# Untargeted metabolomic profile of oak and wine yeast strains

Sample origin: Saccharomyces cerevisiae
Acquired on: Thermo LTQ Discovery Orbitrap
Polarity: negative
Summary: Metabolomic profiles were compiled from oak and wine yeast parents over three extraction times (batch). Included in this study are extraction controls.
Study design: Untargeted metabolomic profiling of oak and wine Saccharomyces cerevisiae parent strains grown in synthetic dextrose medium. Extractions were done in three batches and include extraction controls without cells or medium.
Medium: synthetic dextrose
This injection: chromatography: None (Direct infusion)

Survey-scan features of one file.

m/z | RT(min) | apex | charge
163.733 | 0.14 | 8.4e4 | -
163.756 | 0.14 | 7.7e4 | -
163.738 | 0.14 | 7.7e4 | -
72.778 | 0.14 | 7.4e4 | -
299.259 | 0.14 | 6.2e4 | -
87.009 | 0.14 | 5.9e4 | -
163.839 | 0.14 | 5.6e4 | -
265.148 | 0.14 | 4.6e4 | -
96.960 | 0.14 | 9.3e6 | -
194.928 | 0.14 | 2.4e6 | -
227.202 | 0.14 | 1.4e6 | 1
79.958 | 0.14 | 8.9e5 | -
311.169 | 0.14 | 7.2e5 | 1
253.217 | 0.14 | 5.1e5 | -
281.248 | 0.14 | 3.7e5 | 1
297.153 | 0.14 | 2.9e5 | -
330.851 | 0.14 | 2.1e5 | -
196.923 | 0.14 | 1.9e5 | -
171.139 | 0.14 | 1.4e5 | -
163.804 | 0.14 | 1.1e5 | -
352.833 | 0.14 | 1.0e5 | -
504.729 | 0.14 | 8.6e4 | -
466.774 | 0.14 | 6.8e4 | -
118.051 | 0.14 | 4.1e4 | -
81.954 | 0.14 | 3.0e4 | -
163.951 | 0.14 | 2.6e4 | -
81.650 | 0.14 | 2.1e4 | -
232.883 | 0.15 | 1.9e6 | -
163.796 | 0.15 | 9.9e4 | -
234.883 | 0.15 | 8.9e4 | -
130.088 | 0.15 | 6.5e4 | -
195.662 | 0.15 | 6.1e4 | -
196.932 | 0.15 | 3.7e4 | -
233.883 | 0.15 | 3.7e4 | -
218.905 | 0.15 | 2.6e4 | -
255.233 | 0.16 | 5.4e5 | 1
655.149 | 0.16 | 3.7e5 | -
655.064 | 0.16 | 3.4e5 | -
339.200 | 0.16 | 1.7e5 | -
163.785 | 0.16 | 9.2e4 | -
163.763 | 0.16 | 8.6e4 | -
98.965 | 0.16 | 7.1e4 | -
163.810 | 0.16 | 6.7e4 | -
163.744 | 0.16 | 5.9e4 | -
655.308 | 0.17 | 3.8e5 | -
368.807 | 0.17 | 3.6e5 | -
91.040 | 0.17 | 1.8e5 | -
326.585 | 0.17 | 1.7e5 | -
163.859 | 0.17 | 8.3e4 | -
72.864 | 0.17 | 5.9e4 | -
143.108 | 0.17 | 5.8e4 | -
370.804 | 0.17 | 5.8e4 | -
116.072 | 0.17 | 5.6e4 | -
655.444 | 0.18 | 3.4e5 | -
655.508 | 0.18 | 2.8e5 | -
234.878 | 0.18 | 1.0e5 | -
254.221 | 0.18 | 7.2e4 | -
163.865 | 0.18 | 6.9e4 | -
406.763 | 0.18 | 6.2e4 | -
72.828 | 0.18 | 5.2e4 | -
96.963 | 0.18 | 5.1e4 | -
656.086 | 0.18 | 3.3e4 | -
272.089 | 0.18 | 3.2e4 | -
89.025 | 0.18 | 3.3e5 | -
71.014 | 0.18 | 1.9e5 | -
655.694 | 0.18 | 1.7e5 | -
450.902 | 0.18 | 1.5e5 | -
59.014 | 0.18 | 1.4e5 | -
270.839 | 0.18 | 1.0e5 | -
163.878 | 0.18 | 9.7e4 | -
655.811 | 0.18 | 9.7e4 | -
163.875 | 0.18 | 7.6e4 | -
254.958 | 0.18 | 7.3e4 | -
163.889 | 0.18 | 7.3e4 | -
72.835 | 0.18 | 5.8e4 | -
404.044 | 0.18 | 5.7e4 | -
88.041 | 0.18 | 4.3e4 | -
194.937 | 0.19 | 5.0e5 | -
655.566 | 0.19 | 4.2e5 | -
655.634 | 0.19 | 2.4e5 | -
495.042 | 0.19 | 1.5e5 | -
655.728 | 0.19 | 1.4e5 | -
119.035 | 0.19 | 1.3e5 | -
163.904 | 0.19 | 8.8e4 | -
163.899 | 0.19 | 8.7e4 | -
72.868 | 0.19 | 6.0e4 | -
163.921 | 0.19 | 5.3e4 | -
102.056 | 0.20 | 1.1e5 | -
280.985 | 0.20 | 8.7e4 | -
272.056 | 0.20 | 7.3e4 | -
571.289 | 0.20 | 5.1e4 | -
72.779 | 0.20 | 5.0e4 | -
72.770 | 0.20 | 3.9e4 | -
254.865 | 0.20 | 3.8e4 | -
270.849 | 0.20 | 3.6e4 | -
289.033 | 0.20 | 3.3e4 | -
330.870 | 0.20 | 3.1e4 | -
96.970 | 0.21 | 5.6e5 | -
101.025 | 0.21 | 3.8e5 | -
232.893 | 0.21 | 2.9e5 | -
314.979 | 0.21 | 2.1e5 | -
131.083 | 0.21 | 1.6e5 | -
206.937 | 0.21 | 1.1e5 | -
216.919 | 0.21 | 4.1e4 | -
383.114 | 0.21 | 4.0e4 | -
354.151 | 0.21 | 3.7e4 | -
344.032 | 0.21 | 3.6e4 | -
434.927 | 0.21 | 2.8e4 | -
196.382 | 0.21 | 2.6e4 | -
146.046 | 0.22 | 5.3e5 | -
277.024 | 0.22 | 5.3e5 | -
145.062 | 0.22 | 5.0e5 | -
179.056 | 0.22 | 4.2e5 | 1
655.714 | 0.22 | 3.7e5 | -
277.033 | 0.22 | 3.4e5 | -
655.828 | 0.22 | 3.3e5 | -
655.877 | 0.22 | 2.3e5 | -
71.014 | 0.22 | 2.1e5 | -
134.916 | 0.22 | 1.8e5 | -
78.959 | 0.22 | 1.5e5 | -
224.948 | 0.22 | 1.2e5 | -
143.035 | 0.22 | 1.0e5 | -
168.991 | 0.22 | 9.1e4 | -
163.945 | 0.22 | 9.1e4 | -
72.870 | 0.22 | 8.3e4 | -
163.913 | 0.22 | 8.1e4 | -
194.947 | 0.22 | 8.0e4 | -
163.964 | 0.22 | 7.7e4 | -
72.862 | 0.22 | 6.7e4 | -
656.143 | 0.22 | 6.4e4 | -
72.851 | 0.22 | 6.3e4 | -
232.902 | 0.22 | 5.9e4 | -
163.979 | 0.22 | 5.1e4 | -
127.052 | 0.22 | 4.5e4 | -
215.033 | 0.22 | 4.3e4 | -
308.795 | 0.22 | 4.3e4 | -
72.881 | 0.22 | 4.1e4 | -
72.875 | 0.22 | 4.0e4 | -
72.876 | 0.22 | 3.7e4 | -
163.985 | 0.22 | 2.7e4 | -
174.089 | 0.22 | 1.3e5 | -
156.991 | 0.22 | 9.4e4 | -
163.860 | 0.22 | 8.7e4 | -
132.030 | 0.22 | 8.3e4 | -
217.012 | 0.22 | 7.7e4 | -
184.002 | 0.22 | 7.6e4 | -
72.842 | 0.22 | 6.4e4 | -
280.995 | 0.22 | 4.8e4 | -
485.908 | 0.22 | 4.7e4 | -
419.521 | 0.22 | 3.3e4 | -
310.012 | 0.22 | 3.3e4 | -
364.065 | 0.22 | 2.9e4 | -
81.646 | 0.22 | 1.9e4 | -
655.434 | 0.23 | 3.3e5 | 2
325.125 | 0.23 | 1.6e5 | -
163.957 | 0.23 | 5.9e4 | -
319.925 | 0.23 | 5.6e4 | -
72.866 | 0.23 | 5.0e4 | -
205.036 | 0.23 | 4.8e4 | -
244.893 | 0.23 | 4.7e4 | -
326.562 | 0.23 | 4.5e4 | -
72.860 | 0.23 | 4.1e4 | -
326.580 | 0.24 | 1.9e5 | -
85.030 | 0.24 | 1.1e5 | -
163.931 | 0.24 | 7.9e4 | -
163.926 | 0.24 | 7.5e4 | -
72.857 | 0.24 | 6.6e4 | -
72.831 | 0.24 | 6.5e4 | -
72.854 | 0.24 | 6.2e4 | -
72.852 | 0.24 | 6.2e4 | -
154.062 | 0.24 | 5.0e4 | -
72.848 | 0.24 | 4.8e4 | -
83.014 | 0.24 | 3.6e4 | -
73.030 | 0.24 | 3.5e4 | -
72.856 | 0.24 | 3.2e4 | -
163.845 | 0.25 | 1.3e5 | -
163.881 | 0.25 | 8.1e4 | -
163.868 | 0.25 | 7.5e4 | -
397.075 | 0.25 | 4.8e4 | -
115.040 | 0.25 | 3.6e4 | -
655.484 | 0.26 | 4.6e5 | -
163.884 | 0.26 | 1.1e5 | -
163.813 | 0.26 | 8.3e4 | -
163.835 | 0.26 | 7.3e4 | -
72.838 | 0.26 | 6.4e4 | -
314.989 | 0.26 | 6.3e4 | -
131.035 | 0.26 | 4.4e4 | -
679.604 | 0.26 | 4.3e4 | -
72.846 | 0.26 | 3.8e4 | -
236.948 | 0.26 | 3.3e4 | -
655.141 | 0.26 | 2.3e5 | -
359.119 | 0.26 | 2.3e5 | -
326.611 | 0.26 | 2.1e5 | -
59.050 | 0.26 | 1.0e5 | -
158.970 | 0.26 | 8.0e4 | -
183.018 | 0.26 | 6.8e4 | -
352.936 | 0.26 | 6.0e4 | -
72.843 | 0.26 | 3.4e4 | -
254.968 | 0.26 | 3.2e4 | -
654.746 | 0.27 | 1.0e5 | -
655.459 | 0.28 | 3.8e5 | -
655.037 | 0.28 | 2.2e5 | -
163.818 | 0.28 | 7.3e4 | -
72.840 | 0.28 | 4.9e4 | -
356.997 | 0.28 | 3.6e4 | -
655.326 | 0.29 | 4.0e5 | -
655.231 | 0.29 | 3.6e5 | -
234.872 | 0.29 | 3.7e4 | -
170.970 | 0.29 | 3.6e4 | -
72.828 | 0.29 | 3.3e4 | -
390.892 | 0.29 | 3.2e4 | -
367.105 | 0.30 | 1.6e5 | -
173.105 | 0.30 | 1.0e5 | -
163.774 | 0.30 | 7.1e4 | -
72.773 | 0.30 | 5.0e4 | -
72.768 | 0.30 | 4.5e4 | -
232.929 | 0.30 | 4.4e4 | -
118.051 | 0.30 | 2.5e4 | -
655.420 | 0.30 | 2.2e5 | -
655.862 | 0.30 | 6.1e4 | -
72.826 | 0.30 | 5.6e4 | -
157.124 | 0.30 | 3.2e4 | -
326.603 | 0.31 | 2.0e5 | -
72.792 | 0.31 | 8.4e4 | -
72.791 | 0.31 | 8.4e4 | -
163.766 | 0.31 | 8.3e4 | -
163.809 | 0.31 | 7.0e4 | -
272.828 | 0.31 | 6.3e4 | -
190.883 | 0.31 | 5.2e4 | -
655.049 | 0.32 | 5.3e5 | -
654.758 | 0.32 | 2.0e5 | -
654.832 | 0.32 | 1.7e5 | -
326.583 | 0.32 | 1.5e5 | -
163.735 | 0.32 | 1.1e5 | -
163.771 | 0.32 | 8.9e4 | -
654.523 | 0.32 | 6.9e4 | -
72.776 | 0.32 | 6.2e4 | -
154.916 | 0.32 | 6.2e4 | -
163.745 | 0.32 | 6.1e4 | -
72.783 | 0.32 | 5.2e4 | -
72.764 | 0.32 | 4.8e4 | -
163.732 | 0.32 | 4.1e4 | -
163.784 | 0.33 | 8.6e4 | -
654.667 | 0.33 | 8.6e4 | -
160.950 | 0.33 | 7.0e4 | -
72.775 | 0.33 | 6.0e4 | -
163.749 | 0.33 | 5.8e4 | -
654.437 | 0.33 | 5.0e4 | -
326.568 | 0.33 | 3.8e4 | -
654.845 | 0.34 | 3.8e5 | -
655.019 | 0.34 | 3.0e5 | -
654.727 | 0.34 | 1.9e5 | -
654.770 | 0.34 | 1.8e5 | -
163.721 | 0.34 | 9.3e4 | -
163.702 | 0.34 | 8.3e4 | -
163.728 | 0.34 | 7.5e4 | -
654.556 | 0.34 | 7.2e4 | -
72.763 | 0.34 | 6.8e4 | -
72.770 | 0.34 | 6.4e4 | -
163.761 | 0.34 | 6.3e4 | -
163.725 | 0.34 | 6.1e4 | -
654.611 | 0.34 | 5.6e4 | -
72.757 | 0.34 | 4.7e4 | -
72.759 | 0.34 | 4.2e4 | -
163.697 | 0.34 | 3.7e4 | -
163.710 | 0.34 | 3.6e4 | -
72.760 | 0.34 | 3.6e4 | -
81.650 | 0.34 | 2.4e4 | -
654.989 | 0.35 | 1.8e5 | -
159.007 | 0.35 | 1.8e5 | -
163.847 | 0.35 | 9.4e4 | -
238.859 | 0.35 | 6.0e4 | -
157.064 | 0.35 | 1.6e5 | -
198.905 | 0.35 | 1.5e5 | -
115.017 | 0.35 | 1.3e5 | -
336.817 | 0.35 | 1.1e5 | -
116.960 | 0.35 | 8.7e4 | -
292.827 | 0.35 | 4.0e4 | -
180.989 | 0.35 | 3.8e4 | -
654.906 | 0.36 | 1.8e5 | -
163.799 | 0.36 | 9.2e4 | -
163.836 | 0.36 | 6.3e4 | -
163.791 | 0.36 | 5.3e4 | -
163.715 | 0.36 | 3.5e4 | -
163.690 | 0.36 | 2.9e4 | -
163.830 | 0.37 | 7.0e4 | -
72.793 | 0.37 | 6.7e4 | -
72.828 | 0.37 | 6.0e4 | -
99.009 | 0.37 | 5.4e4 | -
655.532 | 0.38 | 4.0e5 | -
163.856 | 0.38 | 9.3e4 | -
163.892 | 0.38 | 7.9e4 | -
163.876 | 0.38 | 5.9e4 | -
72.852 | 0.38 | 5.2e4 | -
72.853 | 0.38 | 3.9e4 | -
72.867 | 0.38 | 2.5e4 | -
655.292 | 0.39 | 5.0e5 | -
655.503 | 0.39 | 2.4e5 | -
220.887 | 0.39 | 1.3e5 | -
163.819 | 0.39 | 1.2e5 | -
163.839 | 0.39 | 9.1e4 | -
655.380 | 0.39 | 3.9e5 | -
326.588 | 0.39 | 2.2e5 | -
655.745 | 0.39 | 8.2e4 | -
81.646 | 0.39 | 3.1e4 | -
72.858 | 0.39 | 2.3e4 | -
655.628 | 0.40 | 2.7e5 | -
655.476 | 0.40 | 2.2e5 | -
211.060 | 0.40 | 6.2e4 | -
163.887 | 0.40 | 6.1e4 | -
163.878 | 0.40 | 5.9e4 | -
366.109 | 0.40 | 5.2e4 | -
655.962 | 0.40 | 4.1e4 | -
163.865 | 0.40 | 3.6e4 | -
195.654 | 0.40 | 3.6e4 | -
72.862 | 0.40 | 3.4e4 | -
236.861 | 0.41 | 2.8e5 | -
655.436 | 0.41 | 2.3e5 | -
163.824 | 0.41 | 9.8e4 | -
163.844 | 0.41 | 8.5e4 | -
72.826 | 0.41 | 5.8e4 | -
72.838 | 0.41 | 3.7e4 | -
276.854 | 0.41 | 3.7e4 | -
655.200 | 0.42 | 4.4e5 | -
655.347 | 0.42 | 2.0e5 | 2
59.050 | 0.42 | 1.8e5 | -
72.803 | 0.42 | 7.6e4 | -
72.803 | 0.42 | 7.0e4 | -
272.838 | 0.42 | 5.5e4 | -
163.894 | 0.42 | 5.2e4 | -
72.839 | 0.42 | 3.4e4 | -
654.983 | 0.43 | 2.8e5 | -
163.756 | 0.43 | 7.7e4 | -
163.715 | 0.43 | 5.7e4 | -
72.764 | 0.43 | 3.0e4 | -
94.981 | 0.43 | 2.6e4 | -
655.584 | 0.43 | 1.7e5 | -
163.900 | 0.43 | 9.5e4 | -
163.868 | 0.43 | 8.7e4 | -
163.860 | 0.43 | 7.3e4 | -
163.915 | 0.43 | 5.9e4 | -
72.826 | 0.43 | 4.7e4 | -
72.837 | 0.43 | 3.3e4 | -
321.201 | 0.43 | 2.7e4 | -
281.249 | 0.43 | 2.5e4 | -
655.125 | 0.44 | 4.8e5 | -
163.787 | 0.44 | 1.0e5 | -
72.776 | 0.44 | 5.3e4 | -
655.332 | 0.45 | 3.0e5 | -
163.763 | 0.45 | 8.8e4 | -
196.963 | 0.45 | 7.2e4 | -
72.771 | 0.45 | 5.0e4 | -
320.844 | 0.45 | 2.3e4 | -
655.234 | 0.46 | 5.9e5 | -
326.600 | 0.46 | 1.9e5 | -
137.028 | 0.46 | 3.6e4 | -
655.459 | 0.47 | 2.0e5 | -
163.698 | 0.47 | 5.0e4 | -
163.652 | 0.47 | 5.2e4 | -
72.737 | 0.47 | 4.5e4 | -
78.959 | 0.47 | 3.1e4 | -
654.633 | 0.48 | 3.6e5 | -
654.781 | 0.48 | 3.4e5 | -
654.725 | 0.48 | 2.7e5 | -
654.846 | 0.48 | 2.3e5 | -
163.689 | 0.48 | 1.0e5 | -
72.746 | 0.48 | 8.0e4 | -
195.661 | 0.48 | 6.2e4 | -
163.703 | 0.48 | 5.8e4 | -
163.693 | 0.48 | 5.6e4 | -
125.025 | 0.48 | 5.2e4 | -
163.711 | 0.48 | 5.2e4 | -
72.758 | 0.48 | 4.5e4 | -
72.755 | 0.48 | 4.3e4 | -
72.759 | 0.48 | 4.3e4 | -
72.752 | 0.48 | 3.7e4 | -
72.748 | 0.48 | 3.3e4 | -
163.681 | 0.49 | 1.1e5 | -
163.660 | 0.49 | 9.2e4 | -
72.741 | 0.49 | 6.9e4 | -
72.727 | 0.49 | 6.0e4 | -
326.555 | 0.49 | 5.9e4 | -
72.744 | 0.49 | 4.7e4 | -
72.739 | 0.49 | 4.5e4 | -
72.751 | 0.49 | 4.3e4 | -
654.998 | 0.50 | 2.2e5 | -
57.035 | 0.50 | 1.5e5 | -
180.989 | 0.50 | 5.0e4 | -
72.789 | 0.50 | 4.8e4 | -
182.931 | 0.50 | 4.2e4 | -
654.811 | 0.51 | 1.9e5 | -
163.708 | 0.51 | 8.8e4 | -
163.647 | 0.51 | 4.8e4 | -
204.913 | 0.51 | 3.4e4 | -
655.381 | 0.51 | 3.1e5 | -
655.067 | 0.51 | 3.0e5 | -
163.813 | 0.51 | 1.2e5 | -
163.753 | 0.51 | 8.7e4 | -
163.760 | 0.51 | 7.1e4 | -
72.791 | 0.51 | 6.1e4 | -
